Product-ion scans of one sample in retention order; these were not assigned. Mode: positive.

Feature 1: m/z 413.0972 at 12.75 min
m/z | I(rel)
----- | -----
239.1361 | 10
240.1987 | 11
253.2025 | 9
267.1851 | 15
269.0902 | 9
283.2500 | 11
285.0992 | 18
287.1561 | 13
323.2132 | 14
327.1828 | 8
365.3196 | 14
375.2361 | 9
383.2484 | 21
384.3189 | 9
393.2508 | 100
394.2977 | 49
395.2993 | 15
396.3883 | 21

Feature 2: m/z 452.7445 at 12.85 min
m/z | I(rel)
----- | -----
184.1976 | 6
312.3573 | 100
313.3449 | 24

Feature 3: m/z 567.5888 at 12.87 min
m/z | I(rel)
----- | -----
335.1273 | 10
353.1549 | 23
375.2958 | 17
399.2102 | 49
400.1761 | 11
423.2173 | 33
425.2927 | 11
449.2188 | 16
464.3334 | 12
479.2228 | 100
480.2723 | 39
481.3120 | 12
507.3926 | 11
509.2229 | 31
531.0981 | 29
549.1426 | 32
550.2485 | 14
550.4188 | 10

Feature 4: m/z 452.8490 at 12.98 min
m/z | I(rel)
----- | -----
295.1396 | 16
309.1442 | 39
311.2882 | 10
312.3755 | 100
325.1453 | 25
410.2343 | 7
411.2251 | 32
413.2010 | 22
431.8379 | 7
432.1441 | 4
432.4272 | 8
432.8825 | 5
433.3206 | 9
435.3898 | 5
449.6738 | 5

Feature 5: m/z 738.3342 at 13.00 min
m/z | I(rel)
----- | -----
236.1322 | 12
377.2787 | 5
456.3861 | 68
457.3611 | 20
474.4045 | 31
482.4106 | 46
483.4222 | 8
500.3705 | 10
629.3372 | 4
701.3668 | 11
702.3582 | 6
703.4788 | 5
721.3626 | 6
735.4786 | 63
736.5000 | 100

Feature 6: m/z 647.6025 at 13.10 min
m/z | I(rel)
----- | -----
291.0355 | 5
317.1498 | 13
385.2221 | 10
441.2322 | 21
442.1917 | 7
591.2922 | 6
592.3804 | 5
603.3860 | 5
611.3696 | 100
612.4437 | 21
613.4346 | 6
629.4943 | 8

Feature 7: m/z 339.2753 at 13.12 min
m/z | I(rel)
----- | -----
123.0709 | 5
163.0880 | 4
171.1385 | 6
185.0956 | 7
195.1293 | 5
209.1069 | 4
213.1493 | 5
222.0466 | 5
227.1483 | 9
237.1624 | 4
241.1881 | 5
251.2336 | 5
255.2586 | 14
269.2425 | 7
303.2326 | 28
321.2782 | 100

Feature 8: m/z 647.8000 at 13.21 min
m/z | I(rel)
----- | -----
313.1569 | 14
317.1796 | 95
318.3017 | 18
335.2250 | 47
347.1525 | 10
385.1939 | 29
441.2831 | 39
442.2990 | 13
462.2895 | 10
535.1709 | 10
591.3333 | 26
601.1541 | 11
607.4267 | 10
611.3223 | 66
612.3251 | 41
629.3201 | 100
630.3494 | 23
636.8109 | 12

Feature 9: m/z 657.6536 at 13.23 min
m/z | I(rel)
----- | -----
331.0497 | 5
355.1486 | 4
375.1403 | 100
376.1938 | 24
377.2305 | 5
447.1483 | 7
517.2725 | 5
569.4326 | 8
638.3389 | 5
639.3444 | 6

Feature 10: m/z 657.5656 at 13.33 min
m/z | I(rel)
----- | -----
334.1422 | 10
337.1701 | 20
375.1946 | 100
376.1869 | 19
377.1788 | 10
402.2975 | 11
431.0781 | 13
569.3867 | 9
595.3820 | 12
619.3934 | 26
620.3898 | 15
621.3748 | 11
623.4244 | 11
637.5176 | 10
638.4617 | 11
639.4183 | 24
640.2967 | 10
655.4004 | 10

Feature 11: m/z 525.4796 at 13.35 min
m/z | I(rel)
----- | -----
200.9906 | 31
243.0228 | 88
244.0729 | 35
257.3029 | 37
270.2327 | 99
273.0848 | 27
283.2626 | 74
297.2263 | 25
327.1775 | 44
434.2409 | 22
436.1468 | 27
464.3386 | 34
476.1773 | 25
489.3332 | 100
491.3448 | 24
506.2539 | 49
507.3253 | 99
509.2158 | 29

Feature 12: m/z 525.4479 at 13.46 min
m/z | I(rel)
----- | -----
211.0573 | 21
256.2749 | 10
267.1055 | 17
270.2636 | 85
271.2478 | 8
283.2573 | 100
284.2313 | 11
297.2227 | 10
298.2864 | 6
313.2600 | 4
365.2651 | 11
403.2665 | 4
463.2783 | 28
464.1946 | 5
495.2520 | 5
505.4370 | 10
506.3957 | 7
507.2783 | 10

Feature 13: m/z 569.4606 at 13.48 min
m/z | I(rel)
----- | -----
177.1100 | 23
227.0275 | 36
245.0380 | 100
284.1525 | 27
287.0546 | 99
325.1932 | 28
371.1564 | 48
381.3519 | 23
491.2537 | 56
510.2935 | 27
523.2554 | 39
550.1012 | 28
550.4478 | 46
551.2408 | 98
551.4808 | 31
552.0399 | 34
552.3577 | 58
553.1722 | 33

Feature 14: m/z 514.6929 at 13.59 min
m/z | I(rel)
----- | -----
240.2613 | 21
241.2370 | 4
422.4810 | 100
423.4953 | 29

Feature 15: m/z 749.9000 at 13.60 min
m/z | I(rel)
----- | -----
389.2344 | 7
567.4210 | 18
567.8530 | 52
568.3158 | 100
568.7999 | 30
569.3155 | 23
709.3013 | 6

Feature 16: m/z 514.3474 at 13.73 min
m/z | I(rel)
----- | -----
240.2480 | 11
256.2520 | 100
257.2686 | 25
282.2993 | 6
283.2246 | 5
300.2701 | 12
422.4628 | 38
423.5215 | 13
494.4040 | 7
495.4788 | 5

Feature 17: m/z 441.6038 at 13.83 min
m/z | I(rel)
----- | -----
133.0459 | 47
145.1001 | 46
149.1931 | 35
161.0003 | 59
189.0882 | 77
207.0920 | 46
211.1158 | 46
215.1303 | 46
227.2504 | 37
233.1289 | 64
235.1171 | 70
277.1321 | 47
287.2220 | 100
288.1129 | 40
405.3119 | 59
423.1546 | 42
423.3414 | 68
423.7789 | 35

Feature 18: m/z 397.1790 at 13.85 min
m/z | I(rel)
----- | -----
201.1603 | 12
251.1528 | 19
253.1903 | 13
255.1470 | 10
269.1480 | 24
270.1581 | 18
293.1835 | 39
295.1693 | 13
297.2161 | 15
307.2726 | 22
311.1763 | 100
312.2185 | 38
325.2575 | 12
326.2561 | 10
363.2975 | 10
377.2693 | 79
378.2964 | 22
379.3750 | 9

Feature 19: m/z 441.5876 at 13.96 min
m/z | I(rel)
----- | -----
191.1030 | 20
207.2038 | 21
215.1361 | 23
230.1157 | 16
233.1342 | 15
260.9909 | 18
270.1835 | 18
315.2439 | 23
345.2003 | 16
385.1693 | 16
396.2016 | 16
410.3451 | 31
414.1491 | 16
422.3948 | 40
423.2807 | 100
424.2806 | 48
425.2607 | 29
433.0531 | 18

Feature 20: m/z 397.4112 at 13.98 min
m/z | I(rel)
----- | -----
159.0989 | 9
251.1271 | 9
252.0901 | 8
253.2565 | 13
255.1319 | 13
269.1328 | 31
270.1664 | 10
283.2100 | 14
293.1828 | 33
297.2162 | 13
307.2170 | 12
311.1987 | 69
312.1869 | 23
313.1604 | 8
325.2025 | 13
377.3351 | 100
378.3001 | 23
379.2848 | 11

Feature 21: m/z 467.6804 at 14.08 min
m/z | I(rel)
----- | -----
235.1066 | 31
325.1033 | 31
328.2075 | 53
337.1718 | 36
343.1286 | 58
357.4337 | 25
369.4281 | 45
381.1582 | 32
387.1071 | 58
397.1155 | 33
405.2632 | 34
411.1156 | 38
411.3767 | 29
427.1324 | 100
448.0553 | 50
448.3718 | 39
448.9818 | 43
450.4456 | 53

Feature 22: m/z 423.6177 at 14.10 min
m/z | I(rel)
----- | -----
195.0260 | 16
265.1435 | 15
268.1303 | 23
269.2594 | 16
297.1929 | 86
307.2930 | 14
309.1905 | 38
310.1372 | 12
311.2760 | 44
312.2378 | 16
325.1947 | 15
353.2325 | 21
377.2620 | 18
379.2505 | 19
387.7689 | 16
405.2644 | 100
406.3446 | 52
407.2023 | 15

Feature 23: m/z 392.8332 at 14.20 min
m/z | I(rel)
----- | -----
113.1279 | 9
149.0074 | 100
150.0101 | 9
167.0005 | 25
253.0932 | 5
259.8684 | 6
260.2971 | 15
260.7455 | 6
261.0632 | 5
267.0510 | 5
279.0709 | 40
280.0337 | 5
281.1484 | 13
323.1482 | 5
375.2877 | 6

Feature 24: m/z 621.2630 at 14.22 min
m/z | I(rel)
----- | -----
301.1649 | 46
302.1458 | 27
310.0615 | 100
311.1284 | 30
337.2167 | 31
341.0823 | 81
367.2574 | 14
549.3583 | 71
550.3226 | 12
575.3948 | 30
576.4532 | 12
585.2912 | 29
586.2976 | 17
587.3896 | 16
601.2693 | 16
602.4896 | 21
603.3572 | 35
619.3597 | 62

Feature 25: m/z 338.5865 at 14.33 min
m/z | I(rel)
----- | -----
111.1507 | 5
125.1664 | 4
135.1250 | 14
149.1160 | 16
163.1590 | 9
177.0935 | 6
191.1681 | 9
212.1760 | 6
219.1775 | 8
240.2415 | 6
247.2439 | 7
254.2823 | 7
268.2528 | 8
282.2887 | 6
303.2805 | 100
304.2411 | 14
321.2957 | 91
322.2777 | 23

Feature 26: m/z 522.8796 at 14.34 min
m/z | I(rel)
----- | -----
270.3336 | 69
271.3226 | 14
298.3258 | 100
299.3709 | 21

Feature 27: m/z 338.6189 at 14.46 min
m/z | I(rel)
----- | -----
109.0923 | 6
135.0475 | 7
149.1151 | 6
163.1459 | 10
177.0992 | 6
184.1569 | 7
191.0272 | 11
207.0277 | 6
222.0159 | 11
240.0812 | 6
249.0015 | 7
251.2403 | 7
254.2054 | 6
303.2717 | 71
304.2514 | 14
319.0835 | 19
321.2675 | 100
322.2921 | 13

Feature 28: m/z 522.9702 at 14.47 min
m/z | I(rel)
----- | -----
255.1238 | 12
268.1071 | 4
270.3344 | 88
296.2690 | 6
298.3427 | 100
299.3055 | 22
405.1875 | 5
463.2033 | 4
465.3244 | 7
504.4358 | 8

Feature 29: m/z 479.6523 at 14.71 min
m/z | I(rel)
----- | -----
193.0221 | 7
197.0567 | 100
198.0868 | 27
222.2407 | 7
328.1155 | 10
337.3557 | 7
349.0876 | 7
355.1533 | 6
418.3069 | 8
421.2203 | 9
436.2501 | 6
437.0218 | 8
446.4216 | 10
450.3969 | 6
460.3540 | 8
461.1752 | 12
462.3594 | 9
463.1169 | 8

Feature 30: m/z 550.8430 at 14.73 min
m/z | I(rel)
----- | -----
296.3033 | 5
297.2144 | 7
298.3403 | 100
299.3517 | 18
461.3357 | 6
491.3141 | 12
533.2666 | 7

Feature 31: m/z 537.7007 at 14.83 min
m/z | I(rel)
----- | -----
197.0689 | 13
213.0645 | 9
255.1009 | 100
256.1438 | 14
491.3756 | 12
492.2963 | 4

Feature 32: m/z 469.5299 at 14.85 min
m/z | I(rel)
----- | -----
173.9282 | 31
227.9712 | 100
239.2662 | 39
247.0839 | 72
270.3176 | 51
296.9286 | 25
315.1774 | 26
327.1784 | 94
337.1128 | 34
339.1155 | 40
375.3032 | 28
386.2386 | 76
407.1152 | 23
417.7094 | 37
433.3424 | 84
433.6579 | 35
440.3344 | 44
447.6639 | 59

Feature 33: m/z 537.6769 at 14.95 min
m/z | I(rel)
----- | -----
197.1236 | 15
213.1089 | 8
255.1257 | 100
256.1069 | 16
497.1371 | 6

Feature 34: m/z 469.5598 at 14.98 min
m/z | I(rel)
----- | -----
270.1861 | 44
283.1363 | 61
299.1058 | 42
300.1202 | 40
339.1553 | 37
341.1725 | 45
359.2738 | 43
413.1058 | 55
424.2390 | 41
433.3604 | 55
434.2785 | 44
447.2667 | 45
450.3692 | 52
451.2020 | 100
451.4280 | 52
452.3646 | 70
453.2263 | 56
467.1766 | 74

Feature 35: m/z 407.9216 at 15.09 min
m/z | I(rel)
----- | -----
226.1348 | 33
227.1501 | 6
240.1374 | 14
242.1785 | 6
255.1218 | 7
268.1407 | 32
308.1899 | 9
322.2703 | 8
350.2868 | 100
351.2455 | 21
364.3424 | 33
365.2868 | 10
366.2943 | 85
367.2821 | 20
380.2722 | 30
381.2828 | 10
390.3262 | 37
391.2657 | 7

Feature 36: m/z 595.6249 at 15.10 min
m/z | I(rel)
----- | -----
213.0544 | 5
255.1301 | 27
256.1414 | 5
271.1502 | 17
272.1962 | 4
313.1564 | 100
314.1717 | 16

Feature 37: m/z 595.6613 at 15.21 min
m/z | I(rel)
----- | -----
255.1185 | 38
271.1275 | 16
313.1529 | 100
314.1682 | 16

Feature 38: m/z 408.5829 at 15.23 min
m/z | I(rel)
----- | -----
226.0760 | 36
240.0830 | 17
268.1414 | 34
283.0630 | 17
322.3399 | 14
350.2535 | 100
351.2232 | 56
363.2978 | 21
364.2671 | 46
365.2321 | 18
366.3223 | 98
367.3286 | 28
380.3294 | 29
381.3070 | 14
389.2051 | 16
390.3135 | 38
391.2797 | 49
392.2630 | 12

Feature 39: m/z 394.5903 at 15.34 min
m/z | I(rel)
----- | -----
134.0737 | 100
135.0998 | 11
282.1612 | 5
322.2349 | 27
323.2134 | 37
324.2234 | 5

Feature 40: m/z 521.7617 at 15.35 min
m/z | I(rel)
----- | -----
195.2092 | 6
239.0404 | 32
270.2202 | 12
298.2542 | 10
396.2721 | 7
407.3658 | 6
424.2108 | 6
434.1783 | 6
437.3031 | 10
440.4301 | 6
461.3735 | 100
462.3506 | 34
463.1209 | 6
463.4719 | 9
475.3969 | 5
489.2178 | 7
503.3664 | 5
505.3135 | 17

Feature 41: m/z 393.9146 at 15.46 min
m/z | I(rel)
----- | -----
134.1084 | 6
199.0895 | 16
211.1221 | 7
213.1586 | 4
225.1843 | 5
251.1143 | 5
253.1520 | 6
267.1573 | 30
268.1312 | 100
269.1531 | 31
270.1747 | 6
309.1926 | 6
335.2785 | 15
375.3652 | 6

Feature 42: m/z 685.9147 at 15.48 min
m/z | I(rel)
----- | -----
214.1784 | 37
308.1155 | 88
321.8976 | 35
349.2147 | 64
503.2405 | 47
543.2406 | 51
569.2146 | 41
586.3966 | 44
597.3690 | 74
599.2725 | 84
600.1785 | 100
616.3968 | 76
617.4903 | 42
629.4907 | 52
640.2092 | 38
644.1777 | 36
645.4355 | 39
665.8271 | 79

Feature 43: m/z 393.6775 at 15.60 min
m/z | I(rel)
----- | -----
134.1595 | 17
199.0761 | 7
211.1208 | 9
227.1370 | 6
251.1234 | 8
265.2056 | 5
267.1086 | 23
268.1375 | 100
269.1463 | 35
270.1724 | 7
283.1856 | 4
309.1016 | 5
322.2415 | 6
323.2302 | 7
335.2182 | 14
336.2733 | 6

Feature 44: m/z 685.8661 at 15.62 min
m/z | I(rel)
----- | -----
371.2456 | 20
406.1676 | 27
429.1966 | 65
505.2329 | 27
556.3032 | 26
566.2524 | 27
599.3757 | 50
611.2598 | 28
613.3729 | 57
615.4521 | 100
616.3643 | 23
623.4036 | 31
629.2752 | 22
643.2173 | 39
647.2977 | 35
650.6072 | 19
680.8346 | 21
683.3685 | 50

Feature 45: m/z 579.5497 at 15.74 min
m/z | I(rel)
----- | -----
237.1121 | 8
239.0414 | 6
255.0168 | 7
297.1299 | 42
338.2049 | 6
461.4000 | 7
463.3548 | 6
477.2805 | 5
517.2523 | 5
518.3490 | 11
519.3835 | 100
520.3334 | 31
521.3372 | 9
533.2894 | 5
546.3271 | 21
547.4601 | 18
548.3408 | 5
563.3951 | 6

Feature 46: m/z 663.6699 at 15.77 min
m/z | I(rel)
----- | -----
336.1464 | 7
495.2496 | 24
496.2088 | 18
549.2592 | 8
551.2731 | 84
552.2798 | 30
553.2579 | 6
607.3168 | 100
608.2972 | 24

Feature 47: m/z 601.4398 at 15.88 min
m/z | I(rel)
----- | -----
349.1510 | 100
350.1246 | 13
459.3275 | 17
460.3346 | 4
545.4741 | 11
599.3223 | 61

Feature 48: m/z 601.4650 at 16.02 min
m/z | I(rel)
----- | -----
349.1660 | 54
350.1747 | 10
351.1920 | 5
459.3504 | 7
545.3248 | 8
563.4027 | 5
583.3124 | 6
599.2531 | 100
599.4958 | 20

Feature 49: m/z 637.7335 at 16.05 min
m/z | I(rel)
----- | -----
295.1091 | 12
297.1254 | 18
355.1823 | 41
356.1684 | 7
519.4984 | 10
520.4008 | 6
535.3560 | 6
536.3982 | 5
577.3827 | 100
578.4561 | 27
579.3909 | 14
580.4897 | 4
601.4128 | 4
619.3185 | 7
621.2913 | 9

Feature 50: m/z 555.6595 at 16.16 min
m/z | I(rel)
----- | -----
461.3248 | 20
462.4404 | 5
519.3774 | 100
520.3837 | 28
521.3204 | 5

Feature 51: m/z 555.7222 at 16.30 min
m/z | I(rel)
----- | -----
461.3556 | 22
462.3453 | 7
519.4078 | 100
520.3789 | 26

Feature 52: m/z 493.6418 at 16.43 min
m/z | I(rel)
----- | -----
269.0721 | 14
381.2267 | 100
382.2484 | 25

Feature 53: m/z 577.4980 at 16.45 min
m/z | I(rel)
----- | -----
237.1093 | 9
253.0763 | 22
254.1353 | 6
295.1661 | 45
296.1562 | 11
405.1204 | 7
535.3088 | 100
536.3458 | 27
537.4036 | 6
558.4731 | 5
559.3269 | 4
560.3254 | 4
575.3511 | 15

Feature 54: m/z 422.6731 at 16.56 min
m/z | I(rel)
----- | -----
134.1048 | 56
135.0856 | 5
148.1165 | 16
195.0757 | 6
296.2096 | 15
322.2158 | 9
323.1573 | 4
336.2428 | 100
337.2393 | 49
338.2840 | 8
350.2997 | 9
351.2729 | 5

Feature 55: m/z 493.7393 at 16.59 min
m/z | I(rel)
----- | -----
241.0171 | 12
263.9909 | 19
265.2669 | 11
269.1674 | 16
279.0529 | 11
351.1597 | 17
380.2908 | 16
381.1853 | 100
382.2233 | 36
383.2054 | 17
423.2838 | 14
437.1550 | 13
447.1261 | 44
447.3560 | 17
449.3007 | 15
472.8918 | 20
475.1979 | 15
477.3053 | 18

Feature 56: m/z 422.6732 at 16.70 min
m/z | I(rel)
----- | -----
134.1032 | 30
148.1314 | 10
296.2043 | 6
322.2550 | 7
336.2465 | 100
337.2366 | 38
338.2817 | 5
350.2586 | 9
351.2034 | 5

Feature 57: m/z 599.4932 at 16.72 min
m/z | I(rel)
----- | -----
277.1155 | 23
309.2980 | 22
317.1769 | 50
400.2220 | 29
415.2043 | 47
423.1981 | 34
437.0343 | 22
437.3499 | 39
455.1469 | 23
493.2313 | 24
495.4569 | 22
499.2944 | 25
511.3412 | 40
542.4077 | 31
543.3951 | 32
555.2622 | 100
581.4586 | 56
583.3354 | 33

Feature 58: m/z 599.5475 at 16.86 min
m/z | I(rel)
----- | -----
284.2720 | 15
317.2283 | 22
372.2386 | 12
415.2284 | 39
421.1768 | 22
423.1602 | 12
428.3347 | 12
449.1472 | 13
468.2927 | 13
485.3969 | 13
493.1965 | 15
511.2453 | 18
543.5040 | 15
549.4924 | 29
552.3282 | 15
555.3062 | 100
565.4672 | 27
581.2194 | 34

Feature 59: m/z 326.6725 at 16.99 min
m/z | I(rel)
----- | -----
186.2250 | 100

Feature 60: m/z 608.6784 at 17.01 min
m/z | I(rel)
----- | -----
268.8608 | 33
272.3036 | 29
323.1470 | 33
325.1902 | 38
355.0229 | 100
378.2716 | 37
381.2931 | 41
463.4583 | 33
496.2688 | 30
519.5350 | 47
546.1019 | 40
547.3584 | 48
549.3969 | 30
552.4655 | 31
589.4037 | 48
590.2980 | 89
593.3345 | 40
606.5288 | 47

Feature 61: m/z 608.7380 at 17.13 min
m/z | I(rel)
----- | -----
266.9904 | 24
293.1106 | 40
300.2660 | 28
320.9594 | 31
353.2088 | 55
355.0140 | 100
367.1916 | 24
400.1782 | 28
457.3191 | 25
519.3589 | 40
520.9912 | 36
547.0549 | 35
549.3326 | 44
568.4305 | 23
589.2151 | 26
589.5199 | 26
590.3003 | 40
591.2672 | 29

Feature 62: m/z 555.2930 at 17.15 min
m/z | I(rel)
----- | -----
292.1782 | 25
311.2505 | 64
317.2407 | 35
327.2220 | 89
371.2137 | 100
379.1469 | 39
401.1315 | 31
423.1653 | 33
439.4338 | 28
449.2027 | 40
453.3186 | 25
471.2040 | 44
511.0524 | 60
511.3839 | 37
521.4034 | 32
536.2372 | 39
537.3676 | 92
539.1720 | 39

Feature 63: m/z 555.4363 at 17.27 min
m/z | I(rel)
----- | -----
221.0448 | 33
297.1783 | 27
300.1783 | 26
304.2717 | 29
308.9365 | 41
327.0705 | 43
371.1584 | 46
449.2359 | 43
465.3062 | 32
492.0571 | 31
511.2300 | 88
515.2030 | 34
536.2996 | 33
537.6119 | 28
538.2950 | 78
538.5684 | 100
538.9989 | 33
539.4171 | 90

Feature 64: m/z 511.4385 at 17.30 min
m/z | I(rel)
----- | -----
176.9533 | 20
256.2767 | 31
272.2886 | 25
283.1506 | 100
327.1957 | 91
343.2691 | 15
343.7541 | 13
377.3871 | 18
455.2354 | 22
465.2077 | 20
467.2272 | 44
469.0628 | 24
484.1471 | 16
493.0785 | 18
493.3044 | 36
494.5288 | 99
495.2166 | 35
495.4019 | 26

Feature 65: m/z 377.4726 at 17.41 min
m/z | I(rel)
----- | -----
183.1337 | 9
185.1423 | 10
197.1055 | 7
209.1653 | 7
211.1016 | 7
213.1236 | 7
237.1177 | 8
251.1314 | 36
252.1357 | 11
253.1624 | 19
269.2048 | 8
279.1866 | 7
283.2281 | 15
293.1666 | 100
294.2063 | 17
297.2465 | 15
307.1742 | 21
335.2562 | 7

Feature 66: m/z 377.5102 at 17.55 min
m/z | I(rel)
----- | -----
157.0574 | 7
171.1132 | 6
183.0556 | 10
197.1619 | 16
199.1540 | 7
213.1337 | 11
227.1601 | 7
237.1754 | 7
251.1482 | 41
252.0921 | 11
253.1587 | 23
265.1268 | 10
279.2661 | 8
283.2468 | 8
293.1660 | 100
294.2093 | 19
297.2686 | 11
307.2260 | 18

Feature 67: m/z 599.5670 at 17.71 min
m/z | I(rel)
----- | -----
319.1977 | 38
341.1223 | 38
382.9563 | 39
412.2037 | 38
493.1700 | 41
502.2884 | 42
504.3174 | 39
535.8076 | 40
555.1772 | 76
555.3665 | 64
579.1405 | 39
579.5367 | 42
580.1907 | 47
580.4890 | 79
581.2358 | 100
581.8424 | 37
582.5027 | 44
588.5533 | 38

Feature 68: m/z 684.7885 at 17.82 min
m/z | I(rel)
----- | -----
268.9394 | 8
355.0169 | 21
358.9658 | 5
375.0358 | 4
429.0435 | 100
430.0509 | 26
431.0160 | 12
666.6489 | 35
667.6202 | 10
668.5695 | 14

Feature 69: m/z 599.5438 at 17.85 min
m/z | I(rel)
----- | -----
451.3217 | 22
508.2407 | 27
543.4463 | 48
557.0637 | 33
559.2714 | 33
563.3462 | 25
572.7098 | 24
576.3402 | 27
579.6797 | 24
580.4277 | 100
580.5764 | 35
581.0486 | 31
581.3259 | 22
582.1911 | 26
582.4664 | 34
588.6650 | 29
589.2685 | 23
591.8541 | 47

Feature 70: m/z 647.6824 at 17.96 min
m/z | I(rel)
----- | -----
235.0223 | 13
273.0573 | 4
291.0302 | 11
329.1732 | 13
347.2331 | 12
367.1112 | 5
385.2019 | 37
386.1632 | 16
423.2419 | 5
441.3005 | 100
442.2532 | 32
479.3596 | 6
535.3076 | 4
591.3053 | 49
592.2292 | 12
592.5776 | 5
629.5016 | 5
630.3850 | 5

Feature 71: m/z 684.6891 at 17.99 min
m/z | I(rel)
----- | -----
282.2866 | 10
354.9818 | 10
429.0207 | 50
430.0241 | 15
431.0515 | 6
648.5499 | 4
666.6212 | 100
667.6185 | 36
668.6013 | 18

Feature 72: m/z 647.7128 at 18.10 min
m/z | I(rel)
----- | -----
235.1367 | 9
273.0139 | 20
291.0915 | 20
310.9930 | 10
329.1053 | 15
334.9905 | 8
347.0719 | 13
385.1950 | 46
403.2355 | 11
423.0808 | 11
441.2876 | 100
442.2272 | 31
479.2377 | 8
484.0253 | 10
535.2678 | 18
591.3988 | 61
592.3044 | 23
631.4117 | 12

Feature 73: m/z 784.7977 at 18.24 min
m/z | I(rel)
----- | -----
372.1784 | 96
387.9595 | 68
496.1469 | 76
503.2499 | 69
511.2435 | 74
512.1654 | 66
713.9924 | 71
736.9876 | 66
737.1833 | 55
739.3993 | 100
742.4965 | 59
743.2886 | 75
753.0557 | 64
763.3345 | 86
765.3381 | 76
765.7519 | 81
766.0070 | 55
769.9286 | 77

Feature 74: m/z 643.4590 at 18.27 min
m/z | I(rel)
----- | -----
214.8971 | 53
310.3031 | 50
542.1718 | 52
544.8420 | 45
551.5763 | 60
554.9282 | 49
556.3455 | 51
560.2747 | 69
577.1470 | 51
584.7103 | 47
599.1090 | 55
599.2983 | 70
611.5417 | 60
624.0145 | 65
624.6985 | 46
625.2717 | 100
627.1793 | 91
629.9708 | 51

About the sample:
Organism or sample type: Fungi
Mass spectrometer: amaZon X
Preparation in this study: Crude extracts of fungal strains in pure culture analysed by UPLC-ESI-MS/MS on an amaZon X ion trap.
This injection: material: crude extract of pure fungal culture; method: UPLC-ESI-MS/MS, amaZon X; setting: root endosphere isolate
Project: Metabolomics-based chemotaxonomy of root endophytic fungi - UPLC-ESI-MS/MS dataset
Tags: Endophytes, Fungi
MassIVE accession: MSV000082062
